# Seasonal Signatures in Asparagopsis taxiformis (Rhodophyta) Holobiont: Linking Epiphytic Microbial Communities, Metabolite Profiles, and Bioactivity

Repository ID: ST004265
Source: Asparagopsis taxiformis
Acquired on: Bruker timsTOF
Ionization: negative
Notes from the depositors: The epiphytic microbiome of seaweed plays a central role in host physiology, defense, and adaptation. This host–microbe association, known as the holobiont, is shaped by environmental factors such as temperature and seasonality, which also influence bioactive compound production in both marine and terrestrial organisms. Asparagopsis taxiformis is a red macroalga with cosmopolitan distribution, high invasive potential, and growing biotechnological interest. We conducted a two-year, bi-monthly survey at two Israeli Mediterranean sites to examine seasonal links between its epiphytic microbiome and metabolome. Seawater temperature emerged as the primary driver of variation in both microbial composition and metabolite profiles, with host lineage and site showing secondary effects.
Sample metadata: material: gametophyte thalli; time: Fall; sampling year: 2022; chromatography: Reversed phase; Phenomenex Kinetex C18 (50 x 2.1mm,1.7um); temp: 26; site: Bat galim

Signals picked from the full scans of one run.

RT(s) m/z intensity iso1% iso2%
550 509.156 2.2e3 - -
550 496.282 1.6e3 - -
550 682.332 1.1e3 - -
552 783.480 2.0e3 - -
552 823.521 1.3e3 - -
553 575.400 3.6e3 - -
553 541.835 2.6e3 - -
555 569.226 3.9e3 - -
555 415.162 1.6e3 - -
555 785.485 1.5e3 - -
555 667.306 1.2e3 - -
557 516.288 4.0e3 - -
557 947.405 3.4e3 - -
557 640.303 3.1e3 - -
557 795.483 2.8e3 - -
557 138.940 1.9e3 - -
557 262.821 1.7e3 - -
557 391.022 1.4e3 - -
559 949.340 3.5e3 - -
559 479.100 3.3e3 - -
559 573.439 2.4e3 - -
559 614.446 1.9e3 - -
559 140.938 1.8e3 - -
561 801.482 1.7e3 - -
561 381.280 1.7e3 - -
563 668.318 1.9e3 - -
565 951.354 2.9e3 - -
565 797.499 2.4e3 - -
565 483.407 2.2e3 - -
565 367.163 1.4e3 - -
567 586.452 3.1e3 - -
567 523.172 2.6e3 - -
567 406.289 1.2e3 - -
569 923.396 4.1e3 - -
569 583.241 3.5e3 - -
569 616.462 2.7e3 - -
569 429.178 1.6e3 - -
569 226.831 1.5e3 - -
569 196.911 1.4e3 - -
572 823.489 3.1e3 - -
